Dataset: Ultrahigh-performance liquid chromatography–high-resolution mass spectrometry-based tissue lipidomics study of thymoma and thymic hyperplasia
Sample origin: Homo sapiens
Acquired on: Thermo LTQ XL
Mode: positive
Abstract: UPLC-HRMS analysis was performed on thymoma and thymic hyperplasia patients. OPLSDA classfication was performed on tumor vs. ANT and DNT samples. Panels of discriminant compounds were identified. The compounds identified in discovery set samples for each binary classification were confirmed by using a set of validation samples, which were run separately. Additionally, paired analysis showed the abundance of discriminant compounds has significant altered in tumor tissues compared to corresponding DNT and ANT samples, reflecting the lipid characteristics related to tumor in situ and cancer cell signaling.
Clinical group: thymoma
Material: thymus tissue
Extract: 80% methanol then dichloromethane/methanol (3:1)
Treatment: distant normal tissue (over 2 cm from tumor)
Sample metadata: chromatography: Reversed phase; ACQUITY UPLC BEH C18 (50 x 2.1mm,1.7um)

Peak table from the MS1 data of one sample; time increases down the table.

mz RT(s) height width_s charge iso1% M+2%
707.490 468 2.7e3 11 - - -
1046.793 469 2.5e4 13 1 80 28
701.408 469 1.3e4 10 1 38 -
1000.786 469 1.2e4 11 1 63 -
776.557 469 8.7e3 16 1 40 -
1091.850 469 7.8e3 11 1 81 -
694.494 469 4.5e3 10 1 60 -
145.017 469 3.0e3 22 - - -
232.050 469 2.7e3 22 - - -
736.542 470 2.6e4 9 1 47 -
582.508 470 1.3e4 10 1 40 -
152.071 470 7.0e3 11 - - -
495.232 470 6.2e3 11 - - -
722.524 470 5.1e3 13 1 54 -
851.546 470 4.2e3 19 1 86 -
786.600 470 4.0e3 14 - - -
495.241 470 3.3e3 18 - - -
286.238 470 2.8e3 26 - - -
680.511 471 5.2e3 13 - - -
680.454 471 5.1e3 11 - - -
124.039 471 3.4e3 28 - - -
610.538 471 3.2e3 10 - - -
708.535 472 6.5e3 17 - - -
680.502 472 5.4e3 14 - - -
212.150 472 3.3e3 8 - - -
190.106 472 2.7e3 36 - - -
429.518 473 4.5e3 4 - - -
102.130 473 4.4e3 13 - - -
658.538 473 3.0e3 18 - - -
199.984 474 5.9e3 8 - - -
146.081 475 3.9e3 82 - - -
119.089 476 3.8e3 21 - - -
334.112 476 2.9e3 45 - - -
681.501 478 3.9e3 6 - - -
429.522 478 3.7e3 4 - - -
146.118 479 3.9e3 8 - - -
429.395 480 7.9e3 32 - - -
429.372 480 3.6e3 9 - - -
331.340 480 3.3e3 161 - - -
302.306 480 2.8e3 17 - - -
608.524 481 2.6e4 21 - - -
384.337 481 1.2e4 7 1 42 -
296.186 481 3.6e3 95 - - -
198.124 481 2.9e3 9 - - -
636.555 482 6.2e3 22 - - -
256.176 482 4.0e3 7 - - -
137.107 482 3.2e3 12 - - -
721.644 483 4.6e3 20 - - -
835.617 483 3.1e3 11 - - -
307.055 483 2.7e3 12 - - -
560.500 484 1.1e4 10 1 35 -
429.416 484 8.5e3 14 - - -
921.858 484 7.3e3 11 1 62 -
762.542 484 4.6e3 10 - - -
413.381 484 4.0e3 38 - - -
768.700 484 3.7e3 13 - - -
339.334 484 3.5e3 19 - - -
424.301 484 3.3e3 27 - - -
629.453 484 2.9e3 17 - - -
583.576 485 3.3e4 10 1 29 9
520.507 485 1.8e4 9 1 41 -
609.527 485 1.1e4 21 - - -
637.558 485 3.1e3 13 - - -
338.333 486 6.7e3 16 - - -
199.980 486 6.6e3 12 - - -
338.322 486 4.8e3 38 - - -
429.385 486 4.3e3 49 - - -
738.588 486 2.9e3 29 - - -
508.581 487 3.9e4 10 1 33 -
538.502 487 4.6e3 9 - - -
943.842 487 4.0e3 12 - - -
429.378 487 3.2e3 28 - - -
814.559 487 2.9e3 10 - - -
722.508 488 7.9e3 12 1 51 -
429.391 488 7.8e3 26 - - -
784.477 488 2.9e3 7 - - -
355.368 488 2.9e3 19 - - -
756.549 489 8.0e3 18 - - -
428.384 489 5.1e3 60 - - -
734.481 489 4.6e3 9 - - -
660.639 489 3.5e3 6 - - -
270.207 489 3.3e3 18 - - -
429.523 490 4.4e3 6 - - -
780.586 490 2.8e3 11 - - -
429.425 491 5.7e3 15 - - -
735.543 491 5.5e3 17 - - -
752.558 491 4.5e3 17 - - -
401.409 491 4.1e3 75 - - -
333.334 491 3.5e3 53 - - -
608.380 491 3.4e3 10 - - -
658.541 491 3.0e3 6 - - -
198.111 492 1.1e4 15 - - -
384.370 492 6.2e3 14 - - -
735.597 492 6.0e3 15 - - -
183.645 492 3.5e3 14 - - -
256.176 493 3.5e3 8 - - -
188.128 493 2.9e3 14 - - -
613.479 493 2.9e3 20 - - -
792.552 494 2.7e4 13 1 49 13
136.061 494 3.9e3 9 - - -
